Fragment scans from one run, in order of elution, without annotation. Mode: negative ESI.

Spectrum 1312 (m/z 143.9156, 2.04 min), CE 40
61.988 (rel. 100), 99.926 (rel. 45), 117.021 (rel. 3), 143.916 (rel. 5)

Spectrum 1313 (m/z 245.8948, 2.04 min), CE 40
54.925 (rel. 4), 61.988 (rel. 55), 128.955 (rel. 4), 199.903 (rel. 11), 201.072 (rel. 22), 202.079 (rel. 100), 203.087 (rel. 78), 245.895 (rel. 10)

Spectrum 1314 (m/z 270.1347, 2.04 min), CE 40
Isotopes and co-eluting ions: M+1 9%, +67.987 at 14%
81.022 (rel. 4), 85.977 (rel. 4), 135.031 (rel. 7), 141.107 (rel. 4), 201.071 (rel. 27), 202.079 (rel. 100), 202.978 (rel. 5), 203.087 (rel. 82), 270.136 (rel. 10)

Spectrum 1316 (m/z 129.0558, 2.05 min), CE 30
128.903 (rel. 35), 129.039 (rel. 35), 129.056 (rel. 100)

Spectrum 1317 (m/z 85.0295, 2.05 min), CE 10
57.994 (rel. 33), 62.943 (rel. 16), 85.030 (rel. 100)

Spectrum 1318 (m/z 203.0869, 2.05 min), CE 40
59.014 (rel. 100), 88.977 (rel. 5), 109.072 (rel. 5), 201.071 (rel. 17), 203.087 (rel. 90)

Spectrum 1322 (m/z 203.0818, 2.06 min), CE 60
59.014 (rel. 100), 78.063 (rel. 5), 201.071 (rel. 35)

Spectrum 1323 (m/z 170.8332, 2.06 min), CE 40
65.943 (rel. 11), 66.010 (rel. 23), 170.834 (rel. 100)

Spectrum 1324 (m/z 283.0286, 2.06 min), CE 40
59.014 (rel. 24), 150.989 (rel. 4), 201.026 (rel. 19), 201.072 (rel. 21), 202.079 (rel. 100), 203.087 (rel. 69), 209.887 (rel. 4)

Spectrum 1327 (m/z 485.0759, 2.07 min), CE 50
59.014 (rel. 16), 61.989 (rel. 7), 127.137 (rel. 3), 141.017 (rel. 4), 201.072 (rel. 25), 202.079 (rel. 100), 203.087 (rel. 80), 434.277 (rel. 4)

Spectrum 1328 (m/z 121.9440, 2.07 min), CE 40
61.988 (rel. 100), 66.010 (rel. 5), 67.017 (rel. 5), 94.030 (rel. 6), 121.944 (rel. 7)

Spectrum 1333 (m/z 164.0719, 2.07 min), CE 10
78.919 (rel. 21), 78.942 (rel. 19), 124.944 (rel. 25), 164.072 (rel. 100)

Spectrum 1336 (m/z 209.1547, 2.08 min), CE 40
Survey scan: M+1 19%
61.989 (rel. 6), 121.030 (rel. 9), 201.072 (rel. 25), 202.079 (rel. 100), 203.086 (rel. 82), 209.155 (rel. 27)

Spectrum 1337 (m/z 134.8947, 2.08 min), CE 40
66.010 (rel. 21), 92.025 (rel. 3), 93.021 (rel. 11), 99.926 (rel. 4), 108.032 (rel. 11), 111.097 (rel. 1), 134.895 (rel. 100)

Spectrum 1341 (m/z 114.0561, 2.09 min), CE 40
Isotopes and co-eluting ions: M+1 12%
54.900 (rel. 5), 59.014 (rel. 5), 114.056 (rel. 100)

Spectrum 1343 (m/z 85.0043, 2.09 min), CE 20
57.506 (rel. 84), 62.258 (rel. 84), 74.982 (rel. 92), 82.949 (rel. 100)

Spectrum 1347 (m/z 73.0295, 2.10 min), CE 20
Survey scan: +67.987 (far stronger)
52.626 (rel. 100)

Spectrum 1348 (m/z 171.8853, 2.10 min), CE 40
61.988 (rel. 79), 98.061 (rel. 17), 125.893 (rel. 100), 171.887 (rel. 20)

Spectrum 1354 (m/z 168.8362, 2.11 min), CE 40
69.264 (rel. 12), 168.836 (rel. 100)

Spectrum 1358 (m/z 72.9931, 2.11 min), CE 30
53.595 (rel. 14), 72.993 (rel. 100)

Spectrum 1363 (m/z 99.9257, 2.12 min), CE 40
63.479 (rel. 4), 78.233 (rel. 4), 99.926 (rel. 100)

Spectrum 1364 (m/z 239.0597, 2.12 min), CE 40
59.014 (rel. 20), 61.988 (rel. 6), 74.991 (rel. 6), 91.022 (rel. 8), 116.928 (rel. 10), 194.907 (rel. 5), 201.071 (rel. 26), 202.079 (rel. 89), 203.087 (rel. 63), 223.029 (rel. 100)

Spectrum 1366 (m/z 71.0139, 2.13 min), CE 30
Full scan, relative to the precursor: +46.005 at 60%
71.014 (rel. 100)

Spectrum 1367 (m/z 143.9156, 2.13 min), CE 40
61.988 (rel. 100), 99.926 (rel. 50), 117.021 (rel. 5), 143.915 (rel. 7)

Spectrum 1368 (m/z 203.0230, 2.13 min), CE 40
59.014 (rel. 100), 87.920 (rel. 4), 159.033 (rel. 5), 201.072 (rel. 24), 203.024 (rel. 13)

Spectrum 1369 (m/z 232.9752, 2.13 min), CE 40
59.014 (rel. 76), 61.919 (rel. 4), 141.927 (rel. 4), 188.986 (rel. 6), 201.071 (rel. 23), 202.079 (rel. 100), 203.087 (rel. 72), 214.914 (rel. 17), 232.976 (rel. 7)

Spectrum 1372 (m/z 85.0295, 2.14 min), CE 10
57.993 (rel. 43), 85.030 (rel. 100)

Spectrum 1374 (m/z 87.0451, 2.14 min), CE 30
57.443 (rel. 56), 82.894 (rel. 63), 87.045 (rel. 100)

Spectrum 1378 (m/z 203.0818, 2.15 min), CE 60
59.014 (rel. 100), 61.018 (rel. 5), 201.071 (rel. 30)

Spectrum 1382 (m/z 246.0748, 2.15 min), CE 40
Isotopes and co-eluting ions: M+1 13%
59.014 (rel. 3), 72.009 (rel. 15), 103.055 (rel. 2), 147.045 (rel. 40), 164.072 (rel. 100), 201.072 (rel. 5), 202.079 (rel. 18), 203.087 (rel. 15)

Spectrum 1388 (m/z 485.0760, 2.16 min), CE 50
59.014 (rel. 10), 201.072 (rel. 24), 202.079 (rel. 100), 203.087 (rel. 72)

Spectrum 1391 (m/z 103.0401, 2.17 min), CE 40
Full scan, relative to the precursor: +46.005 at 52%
53.258 (rel. 17), 57.035 (rel. 65), 59.826 (rel. 17), 71.688 (rel. 14), 103.040 (rel. 100)

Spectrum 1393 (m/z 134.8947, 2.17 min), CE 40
66.010 (rel. 7), 92.026 (rel. 1), 93.021 (rel. 3), 99.926 (rel. 5), 108.032 (rel. 4), 134.895 (rel. 100)

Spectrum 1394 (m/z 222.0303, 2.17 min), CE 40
72.009 (rel. 14), 91.056 (rel. 3), 147.045 (rel. 39), 164.072 (rel. 100), 201.071 (rel. 14), 202.079 (rel. 51), 203.087 (rel. 45), 222.030 (rel. 13)

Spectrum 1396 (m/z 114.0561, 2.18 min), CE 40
114.056 (rel. 100)

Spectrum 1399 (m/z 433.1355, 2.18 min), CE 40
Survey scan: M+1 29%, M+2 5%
72.009 (rel. 13), 147.046 (rel. 33), 164.072 (rel. 100), 201.072 (rel. 16), 202.079 (rel. 69), 203.087 (rel. 47), 246.075 (rel. 8), 351.132 (rel. 38)

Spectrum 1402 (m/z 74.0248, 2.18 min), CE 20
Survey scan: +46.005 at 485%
71.420 (rel. 5), 74.025 (rel. 100)

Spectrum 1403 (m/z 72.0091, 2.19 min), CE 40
58.371 (rel. 11), 72.009 (rel. 100)

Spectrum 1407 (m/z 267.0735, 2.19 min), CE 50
135.032 (rel. 6), 153.072 (rel. 4), 201.071 (rel. 25), 202.056 (rel. 7), 202.079 (rel. 100), 203.087 (rel. 78)

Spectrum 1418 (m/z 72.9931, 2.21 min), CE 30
72.544 (rel. 2), 72.993 (rel. 37), 73.029 (rel. 100)

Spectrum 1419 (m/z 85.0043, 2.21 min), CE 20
50.627 (rel. 86), 55.485 (rel. 100), 56.207 (rel. 93)

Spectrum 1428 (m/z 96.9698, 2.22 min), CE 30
69.035 (rel. 100)

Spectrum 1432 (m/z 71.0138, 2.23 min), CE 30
55.289 (rel. 26), 71.014 (rel. 100)

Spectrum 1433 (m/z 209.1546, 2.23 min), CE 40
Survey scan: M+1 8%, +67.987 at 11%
84.970 (rel. 4), 120.022 (rel. 5), 121.030 (rel. 21), 124.094 (rel. 4), 134.092 (rel. 5), 201.071 (rel. 26), 202.079 (rel. 100), 203.087 (rel. 82), 209.154 (rel. 76)

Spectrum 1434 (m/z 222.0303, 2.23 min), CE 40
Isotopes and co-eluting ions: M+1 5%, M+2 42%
72.009 (rel. 16), 74.991 (rel. 10), 147.045 (rel. 33), 149.009 (rel. 6), 150.011 (rel. 5), 164.071 (rel. 90), 201.071 (rel. 33), 202.079 (rel. 100), 203.087 (rel. 88)

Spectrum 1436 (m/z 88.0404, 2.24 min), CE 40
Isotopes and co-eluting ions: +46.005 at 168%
60.988 (rel. 4), 69.893 (rel. 4), 85.632 (rel. 5), 88.040 (rel. 100)

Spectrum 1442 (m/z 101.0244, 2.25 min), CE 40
59.014 (rel. 100)

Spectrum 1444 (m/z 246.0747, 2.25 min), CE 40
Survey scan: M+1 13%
59.014 (rel. 2), 72.009 (rel. 14), 147.045 (rel. 38), 164.072 (rel. 100), 201.071 (rel. 2), 202.079 (rel. 8), 203.086 (rel. 7)

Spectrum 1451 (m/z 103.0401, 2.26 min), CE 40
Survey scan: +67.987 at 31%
56.539 (rel. 11), 57.035 (rel. 68), 72.475 (rel. 10), 73.799 (rel. 11), 82.643 (rel. 13), 99.340 (rel. 11), 103.040 (rel. 100)

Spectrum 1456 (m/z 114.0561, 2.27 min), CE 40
73.998 (rel. 5), 106.206 (rel. 5), 108.805 (rel. 5), 114.056 (rel. 100)

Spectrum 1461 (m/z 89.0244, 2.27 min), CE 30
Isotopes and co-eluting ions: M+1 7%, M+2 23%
51.355 (rel. 2), 89.024 (rel. 100)

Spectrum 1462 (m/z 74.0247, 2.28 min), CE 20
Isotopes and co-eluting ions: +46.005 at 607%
71.944 (rel. 4), 74.025 (rel. 100)

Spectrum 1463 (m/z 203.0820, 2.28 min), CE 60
59.014 (rel. 100), 132.041 (rel. 6), 201.071 (rel. 32)

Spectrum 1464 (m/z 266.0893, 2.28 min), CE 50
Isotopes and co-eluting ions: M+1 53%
79.957 (rel. 8), 134.048 (rel. 9), 201.072 (rel. 22), 202.079 (rel. 100), 203.087 (rel. 81), 208.065 (rel. 9)

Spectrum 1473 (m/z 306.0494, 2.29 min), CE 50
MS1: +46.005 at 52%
59.014 (rel. 5), 116.950 (rel. 4), 119.050 (rel. 3), 147.045 (rel. 4), 164.072 (rel. 10), 201.072 (rel. 24), 202.079 (rel. 100), 203.087 (rel. 73), 240.827 (rel. 3)

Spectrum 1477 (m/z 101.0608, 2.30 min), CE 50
73.054 (rel. 11), 101.061 (rel. 100)

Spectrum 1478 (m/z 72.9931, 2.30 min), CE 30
53.171 (rel. 8), 72.993 (rel. 100)

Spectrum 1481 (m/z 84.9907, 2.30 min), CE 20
71.215 (rel. 100)

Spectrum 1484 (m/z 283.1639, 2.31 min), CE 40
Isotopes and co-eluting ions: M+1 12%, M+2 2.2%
130.087 (rel. 100), 202.079 (rel. 4), 203.087 (rel. 3), 283.164 (rel. 11)

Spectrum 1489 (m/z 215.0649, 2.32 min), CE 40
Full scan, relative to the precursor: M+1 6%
61.988 (rel. 100), 130.087 (rel. 3), 202.079 (rel. 5), 203.087 (rel. 4), 215.066 (rel. 2)

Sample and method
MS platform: Thermo Orbitrap Exploris 120
Run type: pooled QC
Sample: chromatography: HILIC; Atlantis Premier BEH Z-HILIC Column (2.1 × 100 mm, 1.7 μm); material: Tumor cells
Title: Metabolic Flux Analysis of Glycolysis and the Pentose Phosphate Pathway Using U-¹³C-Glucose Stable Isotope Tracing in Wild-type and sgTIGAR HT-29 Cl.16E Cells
